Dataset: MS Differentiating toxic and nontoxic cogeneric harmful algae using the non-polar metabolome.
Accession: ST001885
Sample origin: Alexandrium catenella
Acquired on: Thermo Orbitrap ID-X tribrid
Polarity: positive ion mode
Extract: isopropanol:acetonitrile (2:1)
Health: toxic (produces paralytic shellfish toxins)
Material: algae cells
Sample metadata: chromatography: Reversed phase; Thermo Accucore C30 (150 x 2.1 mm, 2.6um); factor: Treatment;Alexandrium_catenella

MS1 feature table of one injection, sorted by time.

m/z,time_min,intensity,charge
800.567,3.46,9.5e5,2
642.473,3.46,7.2e5,1
832.557,3.46,5.4e5,1
1256.736,3.46,5.1e5,1
956.638,3.47,3.1e6,1
824.604,3.47,3.0e6,1
764.604,3.47,2.7e6,1
780.599,3.47,2.3e6,1
760.573,3.47,1.0e6,1
790.483,3.47,1.0e6,1
775.582,3.47,7.5e5,-
655.433,3.47,6.8e5,1
894.609,3.47,6.0e5,1
811.461,3.47,5.4e5,1
447.347,3.47,5.2e5,1
581.478,3.47,4.1e5,-
626.478,3.48,4.0e6,1
724.572,3.48,3.7e6,1
938.672,3.48,1.1e6,-
598.504,3.48,5.0e5,-
605.478,3.48,4.8e5,-
654.509,3.48,4.3e5,1
943.662,3.48,3.9e5,1
690.530,3.49,1.1e6,1
633.451,3.49,8.1e5,1
812.555,3.49,7.8e5,1
392.288,3.49,4.8e5,-
912.656,3.49,4.2e5,1
615.441,3.49,3.9e5,-
678.509,3.50,3.2e6,1
1585.067,3.50,2.1e6,1
1551.014,3.50,1.6e6,1
1568.041,3.50,1.1e6,1
1585.569,3.50,8.1e5,1
624.462,3.50,6.8e5,1
1635.083,3.50,5.5e5,2
879.595,3.50,3.9e5,1
1685.098,3.51,1.4e6,1
1668.073,3.51,8.3e5,1
1651.045,3.51,5.6e5,1
523.472,3.51,3.9e5,-
788.526,3.51,3.9e5,-
789.479,3.52,2.3e6,-
787.523,3.52,1.6e6,1
887.554,3.52,7.0e5,1
939.675,3.52,6.6e5,-
889.511,3.52,6.5e5,1
812.544,3.52,5.3e5,-
1292.874,3.52,4.7e5,1
698.557,3.53,2.3e6,1
391.284,3.53,1.6e6,-
710.557,3.53,1.4e6,1
1210.813,3.53,8.8e5,1
952.687,3.53,8.2e5,1
794.578,3.53,7.0e5,1
792.562,3.53,6.4e5,-
794.827,3.53,5.5e5,-
492.405,3.53,5.2e5,-
854.602,3.53,4.7e5,-
894.666,3.53,4.6e5,-
716.546,3.54,1.0e6,1
930.615,3.54,9.9e5,1
828.656,3.54,6.1e5,1
1256.896,3.54,4.7e5,-
744.578,3.54,4.5e5,1
771.502,3.54,4.3e5,1
874.619,3.55,1.1e6,1
674.535,3.55,4.0e5,-
768.544,3.55,6.2e5,-
736.594,3.56,1.2e6,1
812.605,3.56,1.0e6,1
842.578,3.56,7.8e5,1
793.558,3.57,3.1e6,1
1099.639,3.57,2.0e6,1
762.528,3.57,5.6e5,-
686.557,3.57,4.0e5,-
639.494,3.58,3.0e6,1
656.521,3.58,1.6e6,1
956.631,3.59,1.5e6,1
173.448,3.59,1.4e6,-
770.593,3.59,5.5e5,1
821.270,3.59,5.2e5,-
808.049,3.59,4.9e5,-
903.569,3.59,4.8e5,-
661.476,3.59,4.0e5,-
883.533,3.60,9.3e5,1
518.478,3.60,6.9e5,-
623.503,3.60,6.7e5,-
905.515,3.61,8.7e5,1
796.570,3.61,4.3e5,-
867.594,3.62,1.3e6,1
560.525,3.62,5.9e5,-
626.478,3.63,4.0e6,1
747.502,3.63,2.4e6,1
423.431,3.63,8.8e5,-
631.433,3.63,7.5e5,-
1168.775,3.63,5.0e5,1
862.640,3.63,4.9e5,-
650.557,3.63,4.8e5,-
575.445,3.63,4.8e5,-
1635.093,3.63,4.5e5,1
923.680,3.63,4.4e5,1
1504.126,3.63,4.0e5,-
576.466,3.64,2.7e6,1
553.390,3.64,1.9e6,1
748.549,3.64,1.6e6,1
632.528,3.64,1.4e6,1
618.513,3.65,2.0e6,1
1495.084,3.65,9.0e5,1
1036.618,3.65,7.8e5,1
1256.897,3.66,1.9e6,1
726.531,3.66,7.1e5,1
703.491,3.66,4.0e5,-
657.449,3.67,3.7e6,1
680.525,3.67,1.9e6,1
698.499,3.67,1.5e6,1
966.682,3.67,8.5e5,1
662.476,3.67,4.9e5,-
782.593,3.67,4.7e5,1
635.467,3.67,3.9e5,1
768.577,3.67,9.3e5,1
886.571,3.67,6.0e5,1
892.594,3.67,4.7e5,1
510.536,3.67,4.2e5,-
740.604,3.68,8.7e5,1
1315.909,3.68,5.4e5,1
692.567,3.69,1.2e6,1
411.431,3.69,6.4e5,1
726.588,3.69,5.7e5,1
1066.813,3.70,1.2e6,1
659.467,3.70,7.8e5,1
1232.736,3.70,7.4e5,1
664.494,3.70,7.0e5,1
640.588,3.70,5.5e5,1
641.457,3.70,4.8e5,1
652.478,3.70,3.8e5,2
1339.909,3.71,1.7e6,1
703.505,3.71,1.7e6,1
821.589,3.71,1.6e6,-
697.423,3.71,1.1e6,1
405.213,3.71,9.9e5,1
924.692,3.71,3.9e5,-
1144.699,3.72,2.3e6,1
478.389,3.72,1.1e6,1
810.540,3.72,9.0e5,1
436.342,3.73,9.1e5,1
492.405,3.73,5.6e5,-
882.645,3.73,5.0e5,1
958.653,3.73,4.5e5,1
416.373,3.73,4.5e5,1
766.547,3.74,9.3e5,1
413.266,3.74,4.8e5,-
1149.654,3.74,4.2e5,1
835.560,3.74,3.9e5,1
807.573,3.75,7.8e5,1
924.692,3.75,7.4e5,1
771.502,3.75,6.6e5,1
798.588,3.76,1.9e6,1
717.526,3.76,9.6e5,1
670.969,3.76,4.0e5,-
792.563,3.77,2.6e6,1
797.518,3.77,1.9e6,1
675.492,3.77,1.3e6,-
624.462,3.77,4.9e5,1
942.703,3.77,4.3e5,1
670.537,3.78,4.5e6,1
937.586,3.78,4.1e6,1
633.449,3.78,1.1e6,1
858.645,3.78,1.1e6,1
656.525,3.78,5.3e5,-
784.558,3.78,4.9e5,1
902.614,3.78,4.8e5,1
956.638,3.78,7.1e5,1
606.530,3.78,5.6e5,1
712.572,3.78,5.1e5,1
445.368,3.78,3.9e5,1
611.536,3.80,1.1e6,-
1070.683,3.80,9.2e5,1
576.462,3.81,3.9e6,1
881.609,3.81,1.6e6,1
564.619,3.81,8.7e5,-
809.588,3.82,4.4e6,1
795.574,3.83,2.3e6,-
738.528,3.83,2.2e6,-
1612.696,3.83,1.1e6,-
1624.189,3.84,2.2e6,1
794.202,3.84,1.4e6,-
807.084,3.84,1.4e6,-
692.531,3.84,1.2e6,-
795.191,3.84,7.6e5,-
1851.469,3.84,7.0e5,-
808.099,3.84,6.8e5,-
200.276,3.84,6.3e5,-
1612.194,3.85,1.5e6,-
824.592,3.86,1.3e6,-
652.478,3.86,1.2e6,2
602.478,3.86,8.6e5,-
739.532,3.86,7.8e5,-
549.488,3.86,4.4e5,-
764.544,3.87,3.9e6,1
